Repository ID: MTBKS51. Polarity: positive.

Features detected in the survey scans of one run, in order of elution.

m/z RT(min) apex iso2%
621.609 15.69 1.1e2 -
477.424 15.69 1.1e2 -
670.621 15.69 1.0e2 -
617.581 15.69 9.9e1 -
459.357 15.69 9.3e1 -
654.592 15.69 8.4e1 -
556.580 15.69 7.3e1 -
354.299 15.69 6.4e1 -
407.335 15.69 5.6e1 -
464.423 15.70 1.5e2 -
581.580 15.70 1.1e2 -
487.387 15.70 1.1e2 -
456.455 15.70 1.1e2 -
702.540 15.70 1.1e2 -
513.415 15.70 9.1e1 -
649.644 15.70 8.1e1 -
596.513 15.70 7.9e1 -
690.690 15.70 7.9e1 -
661.646 15.70 7.1e1 -
457.345 15.70 5.7e1 -
405.332 15.70 3.8e1 -
628.579 15.71 1.4e2 -
662.651 15.71 1.2e2 -
467.436 15.71 1.2e2 -
422.375 15.71 8.7e1 -
411.371 15.71 8.6e1 -
409.351 15.71 6.9e1 -
679.682 15.71 6.1e1 -
677.679 15.71 4.7e1 -
444.352 15.71 4.1e1 -
635.624 15.72 9.7e1 -
469.459 15.72 9.6e1 -
595.604 15.72 9.4e1 -
436.389 15.72 9.3e1 -
673.643 15.72 7.3e1 -
514.428 15.72 6.7e1 -
351.274 15.72 5.5e1 -
286.912 15.72 5.2e1 -
428.426 15.72 4.8e1 -
680.610 15.72 4.6e1 -
417.329 15.72 4.4e1 -
702.553 15.73 1.1e2 -
141.991 15.73 1.1e2 -
515.432 15.73 9.3e1 -
366.325 15.73 8.1e1 -
542.564 15.73 8.1e1 -
696.621 15.73 6.8e1 -
429.324 15.73 6.1e1 -
415.309 15.73 5.8e1 -
398.375 15.73 4.7e1 -
601.535 15.74 1.2e2 -
652.669 15.74 9.0e1 -
486.507 15.74 7.6e1 -
528.551 15.74 7.2e1 -
145.961 15.74 6.7e1 -
652.565 15.74 6.1e1 -
383.355 15.74 3.9e1 -
589.552 15.75 1.5e2 -
443.341 15.75 1.1e2 -
684.613 15.75 9.6e1 -
597.513 15.75 7.6e1 -
712.636 15.75 7.2e1 -
616.464 15.75 7.0e1 -
718.703 15.75 5.8e1 -
553.442 15.75 5.3e1 -
425.379 15.75 9.4e1 -
514.527 15.75 7.8e1 -
673.654 15.75 6.5e1 -
149.030 15.75 5.7e1 -
395.350 15.75 3.9e1 -
610.620 15.76 1.4e2 -
505.456 15.76 1.4e2 -
445.340 15.76 1.2e2 -
491.432 15.76 1.2e2 -
619.597 15.76 1.2e2 -
541.548 15.76 1.1e2 -
448.393 15.76 9.9e1 -
668.596 15.76 9.7e1 -
391.292 15.76 9.3e1 -
442.432 15.76 8.9e1 -
514.537 15.76 8.4e1 -
440.428 15.76 8.3e1 -
569.476 15.76 7.4e1 -
704.693 15.76 6.7e1 -
660.484 15.76 6.1e1 -
584.614 15.76 6.0e1 -
383.347 15.76 4.4e1 -
533.483 15.77 1.7e2 -
489.407 15.77 1.4e2 -
702.544 15.77 1.3e2 -
453.414 15.77 1.2e2 -
502.436 15.77 1.2e2 -
609.607 15.77 1.1e2 -
437.385 15.77 1.0e2 -
439.392 15.77 9.3e1 -
637.643 15.77 9.3e1 -
472.497 15.77 4.8e1 -
642.571 15.78 1.6e2 -
397.224 15.78 1.5e2 -
513.422 15.78 1.1e2 -
686.643 15.78 9.2e1 -
408.365 15.78 8.4e1 -
596.510 15.78 8.4e1 -
412.387 15.78 6.6e1 -
393.225 15.78 6.1e1 -
458.478 15.78 4.1e1 -
598.526 15.79 1.7e2 -
584.513 15.79 1.7e2 -
542.458 15.79 1.7e2 -
476.425 15.79 1.4e2 -
662.646 15.79 1.4e2 -
465.414 15.79 1.4e2 -
436.390 15.79 1.3e2 -
674.642 15.79 1.3e2 -
517.451 15.79 1.2e2 -
627.550 15.79 9.5e1 -
610.530 15.79 8.4e1 -
554.456 15.79 8.3e1 -
500.524 15.79 6.9e1 -
570.603 15.79 5.9e1 -
409.931 15.79 5.6e1 -
706.715 15.79 5.3e1 -
408.933 15.80 1.7e2 -
397.220 15.80 1.7e2 -
595.595 15.80 1.3e2 -
676.661 15.80 1.3e2 -
479.439 15.80 1.3e2 -
487.396 15.80 1.2e2 -
410.929 15.80 1.1e2 -
433.357 15.80 9.6e1 -
582.491 15.80 9.0e1 -
746.567 15.80 8.9e1 -
528.547 15.80 8.7e1 -
474.404 15.80 8.7e1 -
631.599 15.80 8.5e1 -
712.624 15.80 8.1e1 -
541.443 15.80 6.5e1 -
790.603 15.80 6.4e1 -
665.678 15.80 6.2e1 -
486.499 15.80 6.2e1 -
405.334 15.80 4.2e1 -
406.936 15.80 1.6e2 -
497.488 15.80 1.5e2 -
603.567 15.80 1.5e2 -
599.520 15.80 1.2e2 -
449.382 15.80 1.2e2 -
670.599 15.80 1.1e2 -
527.433 15.80 1.0e2 -
501.416 15.80 9.7e1 -
500.420 15.80 9.4e1 -
647.628 15.80 8.4e1 -
499.398 15.80 7.7e1 -
457.359 15.80 6.7e1 -
407.346 15.80 6.1e1 -
471.474 15.80 5.7e1 -
597.621 15.80 5.4e1 -
458.364 15.80 5.2e1 -
407.933 15.80 5.0e1 -
336.301 15.80 4.9e1 -
375.276 15.80 4.6e1 -
378.321 15.80 3.8e1 -
658.514 15.81 1.5e2 -
463.404 15.81 1.2e2 -
335.285 15.81 1.1e2 -
617.583 15.81 1.1e2 -
527.538 15.81 1.1e2 -
499.508 15.81 9.4e1 -
380.327 15.81 8.5e1 -
471.371 15.81 8.2e1 -
542.558 15.81 8.1e1 -
703.559 15.81 7.2e1 -
341.286 15.81 4.9e1 -
481.453 15.82 1.5e2 -
467.431 15.82 1.3e2 -
573.515 15.82 1.2e2 -
483.472 15.82 1.2e2 -
672.632 15.82 1.1e2 -
698.624 15.82 1.1e2 -
366.320 15.82 9.9e1 -
513.517 15.82 9.8e1 -
460.389 15.82 8.9e1 -
677.658 15.82 7.4e1 -
145.962 15.82 5.6e1 -
398.226 15.82 5.5e1 -
432.362 15.82 5.1e1 -
921.722 15.82 4.6e1 -
581.578 15.83 1.5e2 -
514.437 15.83 9.3e1 -
616.476 15.83 8.1e1 -
394.349 15.83 7.3e1 -
730.716 15.83 5.4e1 -
704.537 15.83 5.3e1 -
399.297 15.83 5.1e1 -
339.274 15.83 4.0e1 -
493.454 15.84 1.6e2 -
593.579 15.84 1.4e2 -
439.397 15.84 1.1e2 -
633.612 15.84 1.0e2 -
699.601 15.84 9.5e1 -
555.445 15.84 7.4e1 -
